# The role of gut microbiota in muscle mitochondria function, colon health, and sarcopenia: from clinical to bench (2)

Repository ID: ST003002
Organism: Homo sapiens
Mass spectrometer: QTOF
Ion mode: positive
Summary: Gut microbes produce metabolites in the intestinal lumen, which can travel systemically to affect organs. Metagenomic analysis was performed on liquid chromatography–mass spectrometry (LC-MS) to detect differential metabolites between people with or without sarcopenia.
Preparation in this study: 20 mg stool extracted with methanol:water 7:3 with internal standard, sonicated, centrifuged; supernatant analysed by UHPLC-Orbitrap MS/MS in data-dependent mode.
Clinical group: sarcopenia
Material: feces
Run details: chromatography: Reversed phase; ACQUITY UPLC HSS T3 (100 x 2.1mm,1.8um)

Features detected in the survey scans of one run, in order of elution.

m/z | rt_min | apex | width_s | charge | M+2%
176.070 | 4.08 | 6.6e2 | 3 | - | -
206.082 | 4.08 | 5.8e2 | 3 | - | -
361.248 | 4.08 | 5.8e2 | 2 | - | -
277.141 | 4.08 | 3.0e2 | 9 | - | -
443.272 | 4.09 | 1.6e3 | 2 | - | -
445.750 | 4.09 | 1.3e3 | 2 | 2 | -
380.200 | 4.09 | 8.3e2 | 3 | - | -
433.145 | 4.09 | 7.3e2 | 3 | - | -
367.209 | 4.09 | 3.2e2 | 3 | - | -
572.807 | 4.09 | 3.0e2 | 3 | - | -
873.463 | 4.10 | 1.5e3 | 3 | 1 | -
431.130 | 4.11 | 4.7e2 | 4 | - | -
281.136 | 4.11 | 4.5e2 | 13 | - | -
255.159 | 4.11 | 4.4e2 | 27 | - | -
373.209 | 4.11 | 4.1e2 | 2 | - | -
235.132 | 4.11 | 3.9e2 | 28 | - | -
509.273 | 4.11 | 3.9e2 | 2 | - | -
193.122 | 4.11 | 3.8e2 | 5 | - | -
391.182 | 4.11 | 3.5e2 | 2 | - | -
355.183 | 4.11 | 2.9e2 | 2 | - | -
351.228 | 4.12 | 8.8e2 | 3 | - | -
141.023 | 4.12 | 8.4e2 | 3 | - | -
589.311 | 4.12 | 8.1e2 | 4 | 2 | -
109.101 | 4.12 | 5.8e2 | 4 | - | -
594.820 | 4.12 | 4.4e2 | 4 | - | -
828.513 | 4.13 | 1.7e3 | 2 | 1 | -
833.468 | 4.13 | 8.8e2 | 2 | - | -
425.753 | 4.13 | 6.8e2 | 2 | - | -
265.142 | 4.13 | 3.2e2 | 6 | - | -
309.131 | 4.13 | 3.1e2 | 8 | - | -
127.076 | 4.13 | 2.9e2 | 11 | - | -
207.098 | 4.13 | 2.9e2 | 9 | - | -
337.175 | 4.14 | 1.7e3 | 5 | 1 | -
182.081 | 4.14 | 1.6e3 | 8 | - | -
164.071 | 4.14 | 9.3e2 | 8 | - | -
423.275 | 4.14 | 6.9e2 | 2 | - | -
279.158 | 4.14 | 5.2e2 | 58 | - | -
375.131 | 4.14 | 4.5e2 | 4 | - | -
319.156 | 4.14 | 3.1e2 | 9 | - | -
253.105 | 4.15 | 5.8e2 | 3 | - | -
449.311 | 4.15 | 5.2e2 | 3 | - | -
305.185 | 4.15 | 3.7e2 | 9 | - | -
912.534 | 4.15 | 1.6e3 | 3 | 1 | -
467.763 | 4.15 | 1.1e3 | 3 | 2 | -
917.489 | 4.15 | 7.4e2 | 2 | - | -
385.220 | 4.15 | 4.7e2 | 7 | - | -
617.334 | 4.15 | 4.6e2 | 4 | - | -
465.286 | 4.16 | 1.1e3 | 3 | 2 | -
470.241 | 4.16 | 4.0e2 | 3 | - | -
611.826 | 4.17 | 5.8e2 | 5 | - | -
455.159 | 4.17 | 5.4e2 | 3 | - | -
94.041 | 4.17 | 4.3e2 | 53 | - | -
610.337 | 4.17 | 4.1e2 | 4 | - | -
381.189 | 4.17 | 3.8e2 | 11 | - | -
616.832 | 4.18 | 6.8e2 | 5 | - | -
492.233 | 4.18 | 6.2e2 | 3 | - | -
526.333 | 4.18 | 6.1e2 | 2 | - | -
528.810 | 4.18 | 4.3e2 | 2 | - | -
353.204 | 4.18 | 3.4e2 | 2 | - | -
237.109 | 4.18 | 2.9e2 | 4 | - | -
619.310 | 4.19 | 4.5e2 | 3 | - | -
195.137 | 4.19 | 3.0e2 | 8 | - | -
392.243 | 4.20 | 1.1e3 | 4 | - | -
140.107 | 4.20 | 1.0e3 | 2 | - | -
445.288 | 4.20 | 8.8e2 | 3 | - | -
396.231 | 4.20 | 6.0e2 | 3 | - | -
447.766 | 4.20 | 5.8e2 | 2 | 2 | -
237.148 | 4.20 | 5.6e2 | 35 | - | -
394.216 | 4.20 | 5.3e2 | 3 | - | -
365.193 | 4.20 | 4.6e2 | 22 | - | -
872.539 | 4.20 | 9.6e2 | 2 | 1 | -
395.197 | 4.20 | 8.7e2 | 11 | - | -
321.171 | 4.20 | 4.1e2 | 6 | - | -
130.159 | 4.20 | 4.0e2 | 6 | - | -
267.158 | 4.20 | 3.4e2 | 4 | - | -
633.337 | 4.21 | 1.3e3 | 4 | 2 | -
638.846 | 4.21 | 1.0e3 | 4 | 2 | -
641.325 | 4.21 | 4.7e2 | 4 | - | -
355.182 | 4.21 | 3.7e2 | 4 | - | -
487.299 | 4.22 | 1.1e3 | 3 | - | -
956.560 | 4.22 | 1.0e3 | 3 | 1 | -
256.964 | 4.22 | 8.5e2 | 27 | - | -
489.776 | 4.22 | 7.7e2 | 3 | 2 | -
961.515 | 4.22 | 4.4e2 | 2 | - | -
359.110 | 4.23 | 1.2e3 | 3 | - | -
307.191 | 4.23 | 8.0e2 | 3 | - | -
550.823 | 4.23 | 7.1e2 | 2 | - | -
548.345 | 4.23 | 7.0e2 | 2 | - | -
289.107 | 4.23 | 6.6e2 | 3 | - | -
354.155 | 4.23 | 4.8e2 | 2 | - | -
194.118 | 4.24 | 1.6e3 | 7 | 1 | -
311.145 | 4.25 | 3.6e2 | 2 | - | -
357.095 | 4.25 | 1.0e3 | 3 | - | -
660.858 | 4.25 | 8.8e2 | 4 | 2 | -
663.336 | 4.25 | 6.4e2 | 4 | 2 | -
916.565 | 4.25 | 6.4e2 | 2 | - | -
287.092 | 4.25 | 4.8e2 | 2 | - | -
492.233 | 4.26 | 5.8e2 | 2 | - | -
183.102 | 4.26 | 5.5e2 | 3 | - | -
467.300 | 4.26 | 4.9e2 | 2 | - | -
141.023 | 4.27 | 1.8e3 | 3 | - | -
655.350 | 4.27 | 1.5e3 | 4 | 2 | -
182.049 | 4.27 | 1.2e3 | 3 | - | -
223.025 | 4.27 | 9.4e2 | 3 | - | -
299.011 | 4.27 | 8.3e2 | 3 | - | -
1000.584 | 4.27 | 4.8e2 | 2 | - | -
339.121 | 4.27 | 4.5e2 | 2 | - | -
334.165 | 4.28 | 1.0e3 | 3 | - | -
180.978 | 4.28 | 8.4e2 | 25 | - | -
509.312 | 4.28 | 6.6e2 | 2 | - | -
570.358 | 4.28 | 5.5e2 | 2 | 2 | -
511.789 | 4.28 | 5.0e2 | 2 | - | -
281.117 | 4.28 | 4.7e2 | 2 | - | -
312.144 | 4.28 | 3.0e2 | 2 | - | -
472.255 | 4.29 | 5.9e2 | 5 | - | -
572.836 | 4.29 | 4.6e2 | 2 | - | -
102.969 | 4.29 | 3.3e2 | 13 | - | -
269.092 | 4.30 | 1.0e3 | 3 | - | -
685.350 | 4.30 | 5.6e2 | 3 | 2 | -
677.363 | 4.30 | 1.7e3 | 4 | 2 | -
682.872 | 4.30 | 1.2e3 | 4 | 2 | -
489.315 | 4.31 | 5.2e2 | 2 | - | -
468.248 | 4.31 | 4.9e2 | 8 | - | -
592.371 | 4.33 | 5.8e2 | 2 | - | -
349.239 | 4.33 | 5.7e2 | 2 | - | -
397.212 | 4.33 | 3.9e2 | 11 | - | -
704.884 | 4.34 | 1.1e3 | 4 | 2 | -
707.362 | 4.34 | 5.7e2 | 3 | 2 | -
57.071 | 4.34 | 3.0e2 | 5 | - | -
55.055 | 4.35 | 4.0e2 | 6 | - | -
262.103 | 4.35 | 3.5e2 | 4 | - | -
130.159 | 4.35 | 3.2e2 | 7 | - | -
699.376 | 4.35 | 1.6e3 | 4 | 2 | -
83.085 | 4.35 | 4.6e2 | 10 | - | -
264.075 | 4.35 | 4.1e2 | 5 | - | -
363.263 | 4.36 | 4.1e2 | 5 | - | -
357.187 | 4.36 | 3.9e2 | 4 | - | -
722.392 | 4.37 | 4.6e2 | 3 | - | -
614.385 | 4.37 | 4.4e2 | 2 | - | -
245.123 | 4.37 | 4.3e2 | 5 | - | -
86.097 | 4.37 | 3.2e2 | 3 | - | -
243.206 | 4.38 | 1.7e3 | 3 | - | -
276.138 | 4.38 | 3.9e2 | 2 | - | -
721.389 | 4.39 | 1.2e3 | 5 | 2 | -
359.157 | 4.39 | 9.8e2 | 3 | - | -
337.174 | 4.39 | 9.6e2 | 3 | - | -
726.898 | 4.39 | 9.4e2 | 4 | 2 | -
265.189 | 4.39 | 8.5e2 | 3 | - | -
729.376 | 4.39 | 5.2e2 | 4 | 2 | -
468.305 | 4.39 | 4.0e2 | 5 | - | -
101.096 | 4.40 | 3.8e2 | 6 | - | -
297.168 | 4.41 | 4.3e2 | 12 | - | -
743.402 | 4.42 | 1.1e3 | 4 | 2 | -
748.912 | 4.42 | 8.7e2 | 4 | 2 | -
408.274 | 4.42 | 5.9e2 | 5 | - | -
211.133 | 4.42 | 4.8e2 | 6 | - | -
751.388 | 4.42 | 4.5e2 | 3 | - | -
367.209 | 4.42 | 4.4e2 | 4 | - | -
455.158 | 4.43 | 1.0e3 | 3 | - | -
486.306 | 4.43 | 4.3e2 | 3 | - | -
210.113 | 4.44 | 1.4e3 | 6 | - | -
321.178 | 4.44 | 4.0e2 | 5 | - | -
609.325 | 4.44 | 3.9e2 | 6 | - | -
136.076 | 4.45 | 1.4e3 | 3 | - | -
377.145 | 4.45 | 1.1e3 | 3 | - | -
677.373 | 4.45 | 8.9e2 | 2 | - | -
713.372 | 4.45 | 6.4e2 | 2 | - | -
645.348 | 4.45 | 4.8e2 | 2 | - | -
81.070 | 4.45 | 3.8e2 | 6 | - | -
674.323 | 4.45 | 8.9e2 | 2 | - | -
375.189 | 4.45 | 6.5e2 | 9 | - | -
773.402 | 4.45 | 4.2e2 | 3 | - | -
223.132 | 4.45 | 4.0e2 | 5 | - | -
196.097 | 4.45 | 3.9e2 | 2 | - | -
357.180 | 4.45 | 3.7e2 | 5 | - | -
765.415 | 4.46 | 1.0e3 | 4 | 2 | -
770.924 | 4.46 | 7.3e2 | 4 | 2 | -
226.144 | 4.46 | 4.3e2 | 2 | - | -
355.186 | 4.47 | 1.2e3 | 6 | - | -
455.264 | 4.47 | 3.9e2 | 3 | - | -
539.315 | 4.47 | 3.7e2 | 2 | - | -
279.120 | 4.47 | 3.2e2 | 3 | - | -
550.304 | 4.48 | 7.6e2 | 3 | - | -
319.163 | 4.48 | 3.5e2 | 3 | - | -
363.264 | 4.49 | 1.1e3 | 4 | - | -
220.127 | 4.49 | 1.1e3 | 3 | - | -
787.427 | 4.49 | 8.0e2 | 4 | 2 | -
275.109 | 4.49 | 7.1e2 | 3 | - | -
176.103 | 4.49 | 6.2e2 | 3 | - | -
195.139 | 4.49 | 5.4e2 | 13 | - | -
529.312 | 4.49 | 5.1e2 | 3 | - | -
173.961 | 4.49 | 4.5e2 | 17 | - | -
94.041 | 4.49 | 3.6e2 | 10 | - | -
795.415 | 4.49 | 3.4e2 | 3 | - | -
572.286 | 4.49 | 3.1e2 | 2 | - | -
236.147 | 4.50 | 1.3e3 | 4 | - | -
792.936 | 4.50 | 6.1e2 | 3 | 2 | -
406.258 | 4.51 | 1.0e3 | 3 | - | -
306.264 | 4.51 | 5.8e2 | 3 | - | -
543.989 | 4.51 | 4.6e2 | 3 | 3 | -
814.950 | 4.51 | 4.2e2 | 3 | 2 | -
321.172 | 4.51 | 2.9e2 | 3 | - | -
649.292 | 4.52 | 6.3e2 | 4 | - | -
126.091 | 4.52 | 3.2e2 | 7 | - | -
277.141 | 4.52 | 3.1e2 | 6 | - | -
542.336 | 4.52 | 3.1e2 | 2 | - | -
352.112 | 4.52 | 2.9e2 | 2 | - | -
339.191 | 4.53 | 1.6e3 | 3 | - | -
136.076 | 4.53 | 8.6e2 | 3 | - | -
377.145 | 4.53 | 7.3e2 | 2 | - | -
809.440 | 4.53 | 6.8e2 | 3 | 2 | -
307.163 | 4.53 | 5.1e2 | 5 | - | -
81.070 | 4.53 | 4.0e2 | 4 | - | -
337.162 | 4.54 | 4.1e2 | 14 | - | -
102.969 | 4.54 | 3.3e2 | 8 | - | -
251.126 | 4.55 | 4.1e2 | 17 | - | -
281.175 | 4.55 | 3.0e2 | 9 | - | -
828.976 | 4.55 | 1.5e3 | 4 | 2 | -
831.453 | 4.55 | 4.6e2 | 3 | 2 | -
558.663 | 4.55 | 4.4e2 | 3 | - | -
365.193 | 4.55 | 4.0e2 | 8 | - | -
418.212 | 4.56 | 1.6e3 | 4 | 1 | -
367.210 | 4.56 | 6.7e2 | 10 | - | -
309.205 | 4.56 | 6.4e2 | 13 | - | -
579.348 | 4.56 | 4.2e2 | 27 | - | -
223.132 | 4.56 | 3.8e2 | 9 | - | -
573.338 | 4.57 | 3.6e2 | 4 | 3 | -
325.200 | 4.58 | 4.1e2 | 6 | - | -
309.167 | 4.58 | 3.7e2 | 8 | - | -
848.512 | 4.59 | 1.3e3 | 4 | 2 | -
850.989 | 4.59 | 1.2e3 | 4 | 2 | -
373.173 | 4.59 | 8.5e2 | 6 | - | -
853.467 | 4.59 | 4.6e2 | 2 | 2 | -
655.368 | 4.59 | 3.3e2 | 4 | - | -
351.191 | 4.59 | 1.3e3 | 6 | - | -
184.096 | 4.59 | 1.3e3 | 6 | - | -
226.144 | 4.59 | 8.7e2 | 4 | - | -
301.118 | 4.59 | 7.3e2 | 5 | - | -
194.118 | 4.59 | 5.9e2 | 5 | - | -
292.227 | 4.59 | 5.1e2 | 2 | - | -
327.169 | 4.59 | 3.2e2 | 4 | - | -
175.007 | 4.60 | 1.6e3 | 4 | - | -
667.366 | 4.60 | 1.6e3 | 3 | 1 | -
361.153 | 4.60 | 7.6e2 | 3 | - | -
156.101 | 4.60 | 6.0e2 | 5 | - | -
485.058 | 4.60 | 5.4e2 | 2 | - | -
363.178 | 4.60 | 2.9e2 | 9 | - | -
235.027 | 4.61 | 1.4e3 | 4 | - | -
430.331 | 4.61 | 1.4e3 | 4 | 1 | -
623.341 | 4.61 | 1.2e3 | 3 | 1 | -
196.097 | 4.61 | 1.1e3 | 5 | - | -
477.140 | 4.61 | 1.1e3 | 3 | - | -
377.170 | 4.61 | 8.1e2 | 2 | - | -
108.081 | 4.61 | 7.8e2 | 6 | - | -
663.334 | 4.61 | 6.9e2 | 3 | - | -
233.048 | 4.61 | 5.8e2 | 3 | - | -
166.087 | 4.61 | 5.2e2 | 6 | - | -
581.363 | 4.61 | 5.0e2 | 18 | - | -
409.027 | 4.61 | 5.0e2 | 2 | - | -
357.118 | 4.61 | 4.8e2 | 2 | - | -
131.017 | 4.61 | 4.7e2 | 2 | - | -
381.159 | 4.61 | 4.2e2 | 2 | - | -
375.111 | 4.61 | 3.9e2 | 3 | - | -
395.240 | 4.61 | 3.8e2 | 3 | - | -
194.081 | 4.61 | 3.6e2 | 2 | - | -
333.041 | 4.62 | 1.2e3 | 3 | - | -
180.102 | 4.62 | 9.1e2 | 7 | - | -
870.524 | 4.62 | 7.9e2 | 4 | 2 | -
151.096 | 4.62 | 7.9e2 | 4 | - | -
873.002 | 4.62 | 7.5e2 | 4 | 2 | -
257.010 | 4.62 | 6.4e2 | 5 | - | -
337.133 | 4.62 | 6.1e2 | 4 | - | -
343.162 | 4.62 | 4.4e2 | 3 | - | -
245.115 | 4.62 | 4.2e2 | 2 | - | -
266.136 | 4.62 | 3.9e2 | 4 | - | -
479.137 | 4.62 | 3.9e2 | 2 | - | -
875.479 | 4.62 | 3.7e2 | 2 | - | -
301.154 | 4.62 | 3.4e2 | 2 | - | -
130.159 | 4.62 | 3.3e2 | 16 | - | -
321.176 | 4.63 | 4.5e2 | 8 | - | -
609.326 | 4.63 | 3.6e2 | 9 | - | -
303.170 | 4.64 | 4.0e2 | 3 | - | -
243.206 | 4.64 | 1.2e3 | 2 | - | -
265.188 | 4.64 | 5.8e2 | 2 | - | -
892.538 | 4.64 | 5.7e2 | 4 | 2 | -
895.015 | 4.64 | 5.7e2 | 4 | 2 | -
253.143 | 4.64 | 5.5e2 | 19 | - | -
295.151 | 4.64 | 4.1e2 | 10 | - | -
383.168 | 4.64 | 3.8e2 | 2 | - | -
95.086 | 4.64 | 3.8e2 | 6 | - | -
563.353 | 4.64 | 3.1e2 | 2 | - | -
212.129 | 4.65 | 1.3e3 | 8 | - | -
369.224 | 4.65 | 9.3e2 | 3 | - | -
244.155 | 4.65 | 4.8e2 | 2 | - | -
349.198 | 4.65 | 4.5e2 | 11 | - | -
235.132 | 4.65 | 4.1e2 | 16 | - | -
82.998 | 4.65 | 3.1e2 | 5 | - | -
391.182 | 4.66 | 6.4e2 | 4 | - | -
87.044 | 4.66 | 4.5e2 | 3 | - | -
222.111 | 4.66 | 4.2e2 | 2 | - | -
81.070 | 4.66 | 3.8e2 | 3 | - | -
565.369 | 4.66 | 3.5e2 | 10 | - | -
408.165 | 4.67 | 1.3e3 | 2 | - | -
388.175 | 4.67 | 9.8e2 | 4 | - | -
130.065 | 4.67 | 6.4e2 | 2 | - | -
591.316 | 4.67 | 6.1e2 | 13 | - | -
126.092 | 4.67 | 5.6e2 | 4 | - | -
303.134 | 4.67 | 5.5e2 | 2 | - | -
413.120 | 4.67 | 5.3e2 | 2 | - | -
399.198 | 4.67 | 4.2e2 | 2 | - | -
221.116 | 4.67 | 3.6e2 | 6 | - | -
377.280 | 4.68 | 5.7e2 | 2 | - | -
914.550 | 4.68 | 3.7e2 | 2 | 2 | -
917.029 | 4.68 | 3.4e2 | 5 | - | -
173.960 | 4.68 | 3.3e2 | 4 | - | -
183.078 | 4.69 | 1.3e3 | 2 | - | -
205.060 | 4.69 | 9.4e2 | 2 | - | -
155.047 | 4.69 | 6.4e2 | 2 | - | -
127.015 | 4.69 | 3.5e2 | 2 | - | -
326.211 | 4.69 | 3.2e2 | 2 | - | -
615.313 | 4.70 | 4.3e2 | 10 | - | -
317.152 | 4.72 | 8.0e2 | 7 | - | -
639.310 | 4.73 | 3.1e2 | 4 | - | -
267.121 | 4.74 | 5.1e2 | 3 | - | -
317.654 | 4.75 | 3.4e2 | 5 | - | -
336.253 | 4.75 | 2.9e2 | 3 | - | -
647.339 | 4.77 | 3.4e2 | 4 | - | -
420.275 | 4.79 | 3.6e2 | 4 | - | -
641.353 | 4.80 | 1.5e3 | 2 | - | -
353.206 | 4.80 | 7.9e2 | 2 | - | -
359.132 | 4.80 | 7.5e2 | 3 | - | -
180.102 | 4.80 | 5.7e2 | 6 | - | -
455.159 | 4.81 | 1.5e3 | 3 | 1 | 30
663.334 | 4.81 | 1.0e3 | 2 | - | -
937.500 | 4.81 | 7.2e2 | 2 | - | -
639.336 | 4.81 | 5.7e2 | 2 | - | -
196.097 | 4.81 | 5.2e2 | 3 | - | -
305.185 | 4.81 | 4.7e2 | 8 | - | -
303.170 | 4.81 | 4.1e2 | 2 | - | -
502.254 | 4.82 | 3.8e2 | 4 | - | -
173.961 | 4.82 | 3.0e2 | 7 | - | -
421.197 | 4.84 | 6.3e2 | 3 | - | -
251.163 | 4.84 | 3.3e2 | 5 | - | -
82.998 | 4.84 | 3.3e2 | 6 | - | -
99.980 | 4.84 | 3.0e2 | 13 | - | -
472.244 | 4.85 | 5.8e2 | 3 | - | -
181.122 | 4.86 | 3.3e2 | 5 | - | -
253.143 | 4.87 | 3.8e2 | 3 | - | -
307.190 | 4.88 | 4.6e2 | 6 | - | -
349.198 | 4.89 | 3.7e2 | 6 | - | -
420.227 | 4.89 | 3.7e2 | 7 | - | -
265.141 | 4.89 | 3.4e2 | 4 | - | -
357.178 | 4.89 | 1.6e3 | 2 | - | -
232.094 | 4.89 | 5.9e2 | 6 | - | -
405.176 | 4.89 | 5.3e2 | 2 | - | -
369.224 | 4.89 | 3.9e2 | 3 | - | -
393.224 | 4.89 | 3.3e2 | 3 | - | -
81.070 | 4.89 | 3.2e2 | 6 | - | -
351.191 | 4.92 | 1.1e3 | 3 | - | -
373.173 | 4.92 | 4.2e2 | 3 | - | -
82.998 | 4.92 | 3.4e2 | 3 | - | -
387.188 | 4.93 | 6.5e2 | 3 | - | -
336.253 | 4.94 | 1.3e3 | 6 | - | -
333.181 | 4.94 | 1.1e3 | 3 | - | -
393.147 | 4.94 | 4.7e2 | 3 | - | -
385.178 | 4.94 | 4.2e2 | 2 | - | -
477.120 | 4.94 | 4.9e2 | 3 | - | -
255.065 | 4.96 | 3.8e2 | 2 | - | -
235.099 | 4.96 | 3.2e2 | 2 | - | -
390.208 | 4.96 | 3.0e2 | 2 | - | -
647.340 | 4.99 | 3.9e2 | 5 | - | -
187.065 | 4.99 | 3.5e2 | 9 | - | -
611.342 | 5.00 | 1.6e3 | 15 | 1 | -
340.175 | 5.00 | 1.1e3 | 3 | - | -
475.124 | 5.00 | 4.7e2 | 3 | - | -
319.161 | 5.02 | 3.2e2 | 5 | - | -
437.148 | 5.03 | 1.4e3 | 3 | - | -
419.138 | 5.03 | 4.3e2 | 2 | - | -
293.136 | 5.03 | 4.3e2 | 7 | - | -
338.124 | 5.04 | 6.0e2 | 3 | - | -
265.141 | 5.04 | 4.6e2 | 27 | - | -
195.138 | 5.04 | 6.7e2 | 33 | - | -
291.195 | 5.04 | 3.5e2 | 3 | - | -
381.196 | 5.05 | 5.8e2 | 4 | - | -
623.342 | 5.05 | 3.0e2 | 5 | - | -
89.060 | 5.06 | 5.4e2 | 56 | - | -
267.121 | 5.06 | 3.7e2 | 3 | - | -
233.048 | 5.07 | 6.1e2 | 3 | - | -
455.155 | 5.07 | 3.5e2 | 2 | - | -
333.180 | 5.08 | 7.2e2 | 3 | - | -
257.223 | 5.08 | 6.7e2 | 3 | - | -
181.122 | 5.08 | 4.1e2 | 19 | - | -
357.238 | 5.08 | 3.9e2 | 6 | - | -
355.172 | 5.08 | 3.8e2 | 3 | - | -
391.294 | 5.08 | 3.7e2 | 3 | - | -
211.169 | 5.08 | 3.4e2 | 24 | - | -
255.159 | 5.08 | 3.4e2 | 18 | - | -
675.358 | 5.08 | 3.3e2 | 3 | - | -
253.142 | 5.09 | 4.7e2 | 30 | - | -
382.149 | 5.09 | 4.6e2 | 2 | - | -
